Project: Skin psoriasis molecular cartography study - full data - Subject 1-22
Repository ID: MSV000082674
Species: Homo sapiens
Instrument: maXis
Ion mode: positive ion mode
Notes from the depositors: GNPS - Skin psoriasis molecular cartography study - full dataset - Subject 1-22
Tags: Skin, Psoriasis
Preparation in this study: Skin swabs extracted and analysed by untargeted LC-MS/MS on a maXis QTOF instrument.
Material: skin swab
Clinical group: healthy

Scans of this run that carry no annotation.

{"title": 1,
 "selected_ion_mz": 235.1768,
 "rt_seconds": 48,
 "ions": [[86.0960, 415], [87.0926, 217], [133.9480, 130], [138.0649, 198], [192.0670, 177], [208.0582, 142], [216.0984, 207], [217.1019, 266], [217.9697, 291], [235.1776, 1000]]}

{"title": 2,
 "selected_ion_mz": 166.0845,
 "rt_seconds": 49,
 "ions": [[93.0685, 28], [102.9738, 20], [103.0519, 38], [104.0596, 28], [107.0485, 31], [120.0233, 21], [120.0792, 1000], [121.0806, 46], [124.0866, 66], [131.0500, 22], [143.9931, 49], [150.0582, 23], [166.0854, 979]]}

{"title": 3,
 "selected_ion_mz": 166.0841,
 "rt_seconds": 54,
 "ions": [[103.0562, 17], [107.0518, 17], [120.0808, 711], [121.0846, 79], [131.0470, 49], [132.0540, 22], [149.0579, 40], [166.0860, 1000]]}

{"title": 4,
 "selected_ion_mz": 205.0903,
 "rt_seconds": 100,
 "ions": [[132.0808, 42], [145.9203, 36], [146.0577, 78], [146.9987, 21], [158.9208, 64], [159.0901, 71], [160.0913, 47], [188.0705, 1000], [189.0690, 116]]}

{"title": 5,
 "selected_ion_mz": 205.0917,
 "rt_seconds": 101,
 "ions": [[97.0648, 48], [144.0769, 36], [145.0844, 27], [146.0572, 104], [147.0592, 26], [149.0614, 38], [159.0893, 52], [169.0886, 45], [181.9510, 21], [188.0697, 1000], [188.2033, 27], [189.0710, 150], [205.0928, 300]]}

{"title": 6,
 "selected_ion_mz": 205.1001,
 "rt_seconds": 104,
 "ions": [[144.0780, 36], [146.0620, 96], [159.0874, 31], [160.0909, 28], [163.9390, 35], [171.0260, 39], [186.9585, 33], [186.9720, 39], [188.0698, 1000], [189.0716, 191], [205.0987, 308]]}

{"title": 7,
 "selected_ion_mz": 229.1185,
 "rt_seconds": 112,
 "ions": [[107.0491, 42], [116.0708, 203], [118.0845, 148], [137.0769, 35], [143.9938, 89], [183.1106, 941], [212.1115, 66], [229.1204, 1000]]}

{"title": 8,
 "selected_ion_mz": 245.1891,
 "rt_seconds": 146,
 "ions": [[86.0946, 810], [158.9901, 774], [198.1248, 833], [204.9382, 679], [211.1256, 1000]]}

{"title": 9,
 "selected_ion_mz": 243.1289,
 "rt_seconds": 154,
 "ions": [[86.0968, 80], [101.0903, 48], [130.0491, 80], [132.0984, 253], [154.0372, 25], [172.8183, 21], [197.0790, 34], [197.1200, 93], [200.0408, 133], [225.0525, 80], [225.1259, 97], [226.0289, 95], [227.2036, 101], [243.1318, 1000]]}

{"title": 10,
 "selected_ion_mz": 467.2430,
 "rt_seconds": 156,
 "ions": [[168.0739, 333], [177.9822, 617], [211.0529, 408], [215.9446, 247], [268.0734, 642], [287.1461, 543], [323.1917, 482], [331.2029, 198], [365.0407, 531], [409.1725, 1000], [409.2004, 395], [416.3387, 185], [418.6833, 247], [420.9720, 247], [429.0602, 568], [429.1747, 877], [435.2334, 642]]}

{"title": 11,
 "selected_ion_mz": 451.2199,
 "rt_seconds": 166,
 "ions": [[103.0395, 94], [125.0301, 103], [158.9132, 39], [209.8493, 37], [233.0620, 76], [255.1074, 83], [269.0842, 70], [278.9362, 66], [305.1402, 59], [358.4079, 37], [392.9031, 53], [393.2089, 161], [394.2373, 52], [395.2179, 66], [401.0013, 20], [417.0181, 63], [433.1963, 37], [449.2617, 70], [451.2155, 1000]]}

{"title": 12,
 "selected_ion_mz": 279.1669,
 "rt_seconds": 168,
 "ions": [[86.1020, 197], [120.0814, 1000], [136.0097, 155], [159.0860, 36], [163.0198, 207], [165.0472, 116], [167.0852, 159], [177.9658, 175], [194.9876, 100], [196.9940, 239], [228.9634, 165], [233.1364, 107], [233.1643, 162], [240.0685, 123], [243.1668, 181], [258.0334, 149], [261.1813, 133], [277.2096, 175]]}

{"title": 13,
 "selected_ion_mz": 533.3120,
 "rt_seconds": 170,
 "ions": [[133.0874, 1000], [134.8355, 96], [145.0815, 220], [177.1149, 330], [196.1211, 156], [197.8887, 101], [217.0366, 174], [218.9179, 92], [236.8359, 92], [239.1449, 188], [283.1760, 307], [298.1048, 151], [301.1224, 138], [445.9732, 128], [446.3863, 92], [464.9888, 170], [489.3341, 257], [497.2302, 216], [499.2726, 147], [511.1706, 197], [533.3160, 872]]}

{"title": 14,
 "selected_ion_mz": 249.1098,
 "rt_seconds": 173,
 "ions": [[157.0463, 122], [159.0793, 135], [170.0738, 90], [176.0816, 47], [189.0884, 76], [199.1029, 97], [205.0862, 66], [206.0897, 51], [215.0433, 78], [225.0642, 87], [233.0561, 115], [233.1109, 32], [249.1125, 1000]]}

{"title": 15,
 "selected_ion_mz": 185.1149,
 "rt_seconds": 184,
 "ions": [[117.9884, 98], [127.0936, 265], [145.1046, 339], [162.0091, 384], [163.1149, 502], [169.0537, 49], [181.1288, 490], [185.1131, 1000]]}

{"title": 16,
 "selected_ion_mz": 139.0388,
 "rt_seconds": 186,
 "ions": [[93.0326, 57], [121.0269, 310], [122.0285, 72], [139.0370, 1000]]}

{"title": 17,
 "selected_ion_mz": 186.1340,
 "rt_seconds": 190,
 "ions": [[117.9776, 202], [145.0999, 307], [146.0995, 199], [161.8119, 90], [163.1165, 628], [164.1222, 119], [177.0154, 249], [181.1260, 372], [181.9504, 281], [186.1308, 1000]]}

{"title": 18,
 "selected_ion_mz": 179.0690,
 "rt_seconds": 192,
 "ions": [[88.0153, 58], [119.0475, 52], [147.0417, 128], [161.0648, 114], [163.0397, 58], [167.9934, 73], [179.0683, 1000]]}

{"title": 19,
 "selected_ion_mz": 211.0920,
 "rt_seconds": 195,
 "ions": [[154.9419, 201], [169.0850, 220], [185.0787, 102], [192.0751, 254], [195.1127, 76], [200.0950, 215], [211.0908, 1000]]}

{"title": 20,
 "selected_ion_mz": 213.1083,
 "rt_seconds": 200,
 "ions": [[97.0627, 136], [125.9852, 109], [143.9984, 121], [159.1229, 125], [162.0025, 143], [168.1058, 152], [178.1306, 152], [195.1108, 132], [213.1081, 1000]]}

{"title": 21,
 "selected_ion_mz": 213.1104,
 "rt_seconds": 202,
 "ions": [[125.9823, 111], [162.0036, 48], [191.0283, 133], [195.0103, 95], [213.1072, 1000]]}

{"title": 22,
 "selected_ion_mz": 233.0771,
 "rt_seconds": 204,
 "ions": [[168.9423, 32], [185.0517, 66], [202.0896, 94], [217.1087, 69], [231.1646, 63], [233.0749, 1000]]}

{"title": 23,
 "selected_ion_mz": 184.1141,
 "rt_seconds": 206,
 "ions": [[95.0325, 157], [144.9891, 38], [147.1130, 77], [161.1000, 407], [163.0476, 28], [163.1126, 241], [167.0708, 79], [177.9520, 68], [179.1075, 337], [184.1147, 1000]]}

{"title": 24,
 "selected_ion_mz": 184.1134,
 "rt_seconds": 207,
 "ions": [[75.0263, 119], [77.0043, 61], [95.0165, 136], [95.0525, 106], [96.0548, 142], [97.9748, 136], [97.9916, 189], [113.0596, 125], [113.9637, 186], [143.0883, 156], [145.1038, 144], [159.9671, 108], [161.1002, 895], [162.0058, 139], [165.0478, 211], [165.0926, 139], [178.9771, 61], [179.1107, 511], [181.1284, 283], [184.1146, 1000]]}

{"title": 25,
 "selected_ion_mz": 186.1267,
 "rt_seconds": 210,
 "ions": [[75.0285, 73], [108.0946, 75], [117.9298, 94], [120.0474, 101], [127.0920, 157], [142.9641, 30], [145.1017, 56], [145.9524, 42], [158.0782, 71], [162.1043, 100], [163.1135, 1000], [164.1139, 88], [179.9827, 52], [181.1258, 291], [182.1308, 77], [186.1297, 802]]}

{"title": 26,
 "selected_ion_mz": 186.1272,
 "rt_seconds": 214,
 "ions": [[93.0664, 50], [107.0829, 116], [117.9780, 77], [129.9484, 35], [145.1060, 154], [151.9849, 106], [159.0041, 76], [163.1143, 1000], [164.9690, 77], [180.0153, 98], [181.1264, 244], [181.9566, 85], [182.1232, 86]]}

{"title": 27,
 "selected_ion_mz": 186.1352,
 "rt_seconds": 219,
 "ions": [[93.0356, 141], [107.0484, 159], [127.0932, 255], [130.0827, 100], [140.1020, 52], [145.1097, 230], [159.0098, 102], [163.1144, 1000], [164.1118, 262], [180.0199, 116], [181.1222, 251], [181.9519, 39], [181.9817, 105]]}

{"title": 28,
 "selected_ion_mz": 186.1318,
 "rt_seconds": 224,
 "ions": [[95.0894, 53], [103.0574, 31], [121.0669, 56], [127.0976, 81], [136.9517, 45], [139.0786, 33], [151.1146, 56], [155.0218, 32], [162.9941, 42], [163.1148, 1000], [164.1170, 125], [165.1080, 38], [177.0170, 50], [181.1241, 291], [182.1290, 37], [186.1283, 405]]}

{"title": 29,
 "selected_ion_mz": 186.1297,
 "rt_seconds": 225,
 "ions": [[89.0426, 264], [141.1359, 38], [145.1057, 92], [163.1137, 737], [164.1166, 82], [170.0852, 80], [180.1156, 64], [181.1251, 151], [182.1251, 90], [186.1329, 1000]]}

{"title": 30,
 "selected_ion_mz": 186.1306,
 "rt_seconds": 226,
 "ions": [[116.0579, 60], [117.0736, 91], [123.0402, 66], [127.0914, 47], [145.1054, 161], [162.0114, 59], [163.1130, 1000], [164.1174, 78], [167.1395, 43], [181.1237, 107], [186.1297, 486]]}
